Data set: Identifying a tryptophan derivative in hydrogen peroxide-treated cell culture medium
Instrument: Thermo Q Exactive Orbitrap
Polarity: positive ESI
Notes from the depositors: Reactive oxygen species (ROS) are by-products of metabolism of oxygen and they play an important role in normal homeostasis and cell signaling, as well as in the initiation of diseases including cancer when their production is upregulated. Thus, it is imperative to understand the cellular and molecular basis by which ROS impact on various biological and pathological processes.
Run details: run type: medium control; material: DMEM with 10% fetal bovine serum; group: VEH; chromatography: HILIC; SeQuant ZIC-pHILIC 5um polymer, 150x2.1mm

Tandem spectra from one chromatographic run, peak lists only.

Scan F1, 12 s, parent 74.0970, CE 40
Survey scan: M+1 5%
strong (>30%): 74.0970
weak (<5%): 56.0502 57.0455 57.0706

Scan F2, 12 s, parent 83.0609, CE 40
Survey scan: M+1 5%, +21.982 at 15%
strong (>30%): 53.6089 55.0937 56.5392 83.0609

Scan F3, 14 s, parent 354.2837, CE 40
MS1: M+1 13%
strong (>30%): 107.0355 134.0320 297.3442 304.2707

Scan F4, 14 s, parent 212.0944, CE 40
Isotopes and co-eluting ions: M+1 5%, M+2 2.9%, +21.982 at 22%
strong (>30%): 212.0950
medium (5-30%): 53.8846 67.5699 81.9508 99.5678 106.9451

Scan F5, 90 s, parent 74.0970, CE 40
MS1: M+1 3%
strong (>30%): 74.0971
weak (<5%): 55.7146 56.9589 57.3616

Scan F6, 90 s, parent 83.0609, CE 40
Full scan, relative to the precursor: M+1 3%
strong (>30%): 56.0131 63.5141 66.4325 79.3245 83.0609

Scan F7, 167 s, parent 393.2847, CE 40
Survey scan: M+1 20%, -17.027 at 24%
strong (>30%): 376.2586
medium (5-30%): 57.0706 211.7947 225.7744 300.7564 301.6798 353.4310

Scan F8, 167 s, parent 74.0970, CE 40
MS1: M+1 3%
strong (>30%): 74.0970
weak (<5%): 51.3670 65.7427 65.8126

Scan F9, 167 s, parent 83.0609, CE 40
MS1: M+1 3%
strong (>30%): 50.9648 52.9523 55.9767 56.8999 56.9374 58.9002 69.8780 75.0692 75.9684

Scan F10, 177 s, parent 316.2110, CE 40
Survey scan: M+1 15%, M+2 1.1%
strong (>30%): 102.0910 217.1883 217.2154
medium (5-30%): 279.2538 316.2096

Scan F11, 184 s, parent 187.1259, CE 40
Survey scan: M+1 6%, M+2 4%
strong (>30%): 88.0220 187.1255
medium (5-30%): 55.0550 83.0860 100.0759

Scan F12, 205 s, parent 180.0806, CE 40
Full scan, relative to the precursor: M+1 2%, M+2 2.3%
strong (>30%): 55.8931 61.0024 73.0782 73.0827 87.0270 180.0815

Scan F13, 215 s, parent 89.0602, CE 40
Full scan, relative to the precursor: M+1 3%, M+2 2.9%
strong (>30%): 50.6939 64.0330 64.2469 75.3230 77.9941 84.2383

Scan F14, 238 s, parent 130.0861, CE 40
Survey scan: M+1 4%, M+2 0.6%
strong (>30%): 65.4596 78.2248 104.2106

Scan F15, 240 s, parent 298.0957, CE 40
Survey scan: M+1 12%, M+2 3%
strong (>30%): 136.0613
medium (5-30%): 58.0140 242.1014 249.7430

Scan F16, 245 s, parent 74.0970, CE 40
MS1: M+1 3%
strong (>30%): 74.0970
weak (<5%): 55.1546 56.0501 62.6559 65.3594

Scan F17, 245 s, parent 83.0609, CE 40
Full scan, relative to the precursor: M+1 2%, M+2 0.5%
strong (>30%): 51.2892 54.0640 57.7680 66.7002 70.9059 75.7585 76.0846

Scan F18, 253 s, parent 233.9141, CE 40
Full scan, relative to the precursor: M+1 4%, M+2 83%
strong (>30%): 144.9929 187.8830 210.8989
medium (5-30%): 62.9299 63.9120 112.0738 133.8386 163.0044 218.7509

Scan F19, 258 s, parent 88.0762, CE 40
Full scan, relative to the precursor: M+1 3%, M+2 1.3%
strong (>30%): 70.0657 88.0762
medium (5-30%): 69.8595 73.6289

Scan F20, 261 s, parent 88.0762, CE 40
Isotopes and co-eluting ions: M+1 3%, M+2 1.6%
strong (>30%): 72.0450
weak (<5%): 57.0192 59.9719 68.5522 82.4462

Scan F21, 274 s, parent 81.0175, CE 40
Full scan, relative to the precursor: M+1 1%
strong (>30%): 65.9943 81.0178
medium (5-30%): 52.3429 58.4401 63.0071 71.5264 73.3017

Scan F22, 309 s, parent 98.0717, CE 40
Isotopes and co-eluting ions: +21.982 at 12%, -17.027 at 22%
strong (>30%): 51.9156 53.9031 62.0604 62.9730 78.9361 84.9587 85.0214 86.8922

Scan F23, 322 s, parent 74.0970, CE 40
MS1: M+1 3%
strong (>30%): 74.0970
weak (<5%): 61.5848

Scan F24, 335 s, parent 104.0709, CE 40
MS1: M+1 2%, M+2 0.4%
strong (>30%): 68.3265 96.3941

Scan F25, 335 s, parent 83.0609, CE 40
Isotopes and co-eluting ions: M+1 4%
strong (>30%): 76.7348 83.0605

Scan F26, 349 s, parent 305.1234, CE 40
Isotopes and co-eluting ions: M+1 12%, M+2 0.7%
strong (>30%): 217.2168 217.2425 305.1248
medium (5-30%): 81.9511 148.8244 152.9648 159.8373 186.9395 283.7682

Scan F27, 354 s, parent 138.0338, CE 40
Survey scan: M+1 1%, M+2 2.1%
strong (>30%): 91.0256
medium (5-30%): 51.0110 61.0022 128.9125 138.0333

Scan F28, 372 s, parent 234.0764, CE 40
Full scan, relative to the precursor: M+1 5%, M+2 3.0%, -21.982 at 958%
strong (>30%): 144.9923 218.7487 234.0760
medium (5-30%): 90.1084 101.8778 194.1182

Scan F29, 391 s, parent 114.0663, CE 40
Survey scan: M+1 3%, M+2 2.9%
strong (>30%): 114.0663
medium (5-30%): 86.0724 91.9897

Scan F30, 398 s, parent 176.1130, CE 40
strong (>30%): 129.1048
medium (5-30%): 111.0810 176.1130
weak (<5%): 67.9159 107.0208 112.0138

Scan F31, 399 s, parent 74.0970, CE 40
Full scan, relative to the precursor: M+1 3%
strong (>30%): 74.0970
weak (<5%): 50.8030 56.0500 66.9841

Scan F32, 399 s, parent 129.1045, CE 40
strong (>30%): 111.0814 129.1048
medium (5-30%): 98.0781 100.0941 101.0695
weak (<5%): 62.9004 64.0030

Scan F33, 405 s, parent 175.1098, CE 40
strong (>30%): 88.3586 110.0780 128.1014
medium (5-30%): 51.2343 68.8471 90.7973

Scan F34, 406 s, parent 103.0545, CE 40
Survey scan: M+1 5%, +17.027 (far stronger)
strong (>30%): 95.0497 103.0546
medium (5-30%): 51.0237 53.0394

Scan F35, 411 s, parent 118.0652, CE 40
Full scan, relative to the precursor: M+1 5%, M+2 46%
strong (>30%): 53.4812 67.7101 86.1158 98.0576

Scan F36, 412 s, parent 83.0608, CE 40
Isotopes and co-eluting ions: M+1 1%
strong (>30%): 50.0328 62.6226

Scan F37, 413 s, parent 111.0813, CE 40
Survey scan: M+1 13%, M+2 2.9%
strong (>30%): 101.0696 111.0815
medium (5-30%): 57.0527 57.0876 64.0473 72.0693

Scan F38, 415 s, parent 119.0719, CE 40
strong (>30%): 72.0635
medium (5-30%): 51.2915 53.3566 54.6262 56.7426 56.8743 57.1532 60.5674 74.5542 106.2679 119.0724

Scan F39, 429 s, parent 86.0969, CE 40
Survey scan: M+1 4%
strong (>30%): 50.6078 81.8333

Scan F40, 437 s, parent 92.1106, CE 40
strong (>30%): 56.0129 59.1465 92.1106
medium (5-30%): 55.6351 59.8371 64.0719 65.3287

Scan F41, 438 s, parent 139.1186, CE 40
strong (>30%): 92.1108
medium (5-30%): 51.8367 55.1987 65.5097 75.2864 88.3565 112.8299

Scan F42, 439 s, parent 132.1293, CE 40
strong (>30%): 86.0969
weak (<5%): 61.5030 126.7385

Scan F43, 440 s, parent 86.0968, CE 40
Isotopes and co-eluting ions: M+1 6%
strong (>30%): 56.9860 70.6334 74.6391 78.2657

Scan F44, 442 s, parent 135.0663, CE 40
strong (>30%): 88.0583
medium (5-30%): 59.0603 127.1678 135.0666
weak (<5%): 66.9729

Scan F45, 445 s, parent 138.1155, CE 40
strong (>30%): 91.1074
medium (5-30%): 92.1106 94.0543 114.8785 118.9304

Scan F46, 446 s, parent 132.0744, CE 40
strong (>30%): 86.0969

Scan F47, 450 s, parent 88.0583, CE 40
strong (>30%): 50.3260 59.0603 66.7359 68.1869 88.0584

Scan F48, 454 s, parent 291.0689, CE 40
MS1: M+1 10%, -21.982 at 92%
strong (>30%): 159.0274 217.4631 291.0694
medium (5-30%): 51.8599 88.3586 120.7714 217.4888

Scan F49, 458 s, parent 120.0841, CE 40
strong (>30%): 59.0603 88.0583
medium (5-30%): 74.0605 120.0812
weak (<5%): 86.0838

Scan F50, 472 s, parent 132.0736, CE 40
strong (>30%): 86.0969
medium (5-30%): 69.0705
weak (<5%): 57.0580 81.0952

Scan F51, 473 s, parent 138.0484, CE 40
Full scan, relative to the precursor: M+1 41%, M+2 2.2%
strong (>30%): 63.0179 91.0400 91.1075 138.0487
medium (5-30%): 61.0023 73.0837 79.0134 89.0420 92.1105 99.9615 133.8501

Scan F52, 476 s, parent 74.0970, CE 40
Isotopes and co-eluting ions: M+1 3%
strong (>30%): 74.0970
weak (<5%): 74.0608

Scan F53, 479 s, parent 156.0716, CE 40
strong (>30%): 60.0573 63.0180 109.0636 138.0485
medium (5-30%): 77.0280 78.0677 91.0400 107.0658 156.0721
weak (<5%): 66.0305 89.0551 124.0603 140.1135

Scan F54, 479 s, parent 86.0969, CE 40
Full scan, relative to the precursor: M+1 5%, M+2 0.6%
strong (>30%): 70.0658
weak (<5%): 54.3503 64.3727 67.3517 77.9721

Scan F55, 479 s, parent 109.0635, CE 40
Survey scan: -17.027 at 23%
strong (>30%): 60.0573 63.0180
medium (5-30%): 59.0237 66.9481

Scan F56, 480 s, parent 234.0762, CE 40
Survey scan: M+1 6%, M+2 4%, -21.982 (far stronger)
strong (>30%): 144.9927 218.7514 234.0755
medium (5-30%): 157.0796 186.9335 226.1880

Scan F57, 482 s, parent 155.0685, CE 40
strong (>30%): 59.0540 59.0602 63.0182 108.0604 108.0673 137.0455
medium (5-30%): 55.0490 60.0575 62.0148 133.8373 138.0486

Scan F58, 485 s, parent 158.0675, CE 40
strong (>30%): 54.9951 58.0659 60.0574 65.0138 111.0596 140.0429

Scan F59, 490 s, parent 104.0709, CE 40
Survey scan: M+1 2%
strong (>30%): 61.0113
medium (5-30%): 86.0609 86.3899 91.9693 93.6192

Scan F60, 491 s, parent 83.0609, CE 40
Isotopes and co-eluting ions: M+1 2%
strong (>30%): 57.5188 59.6948 69.6301 77.0570
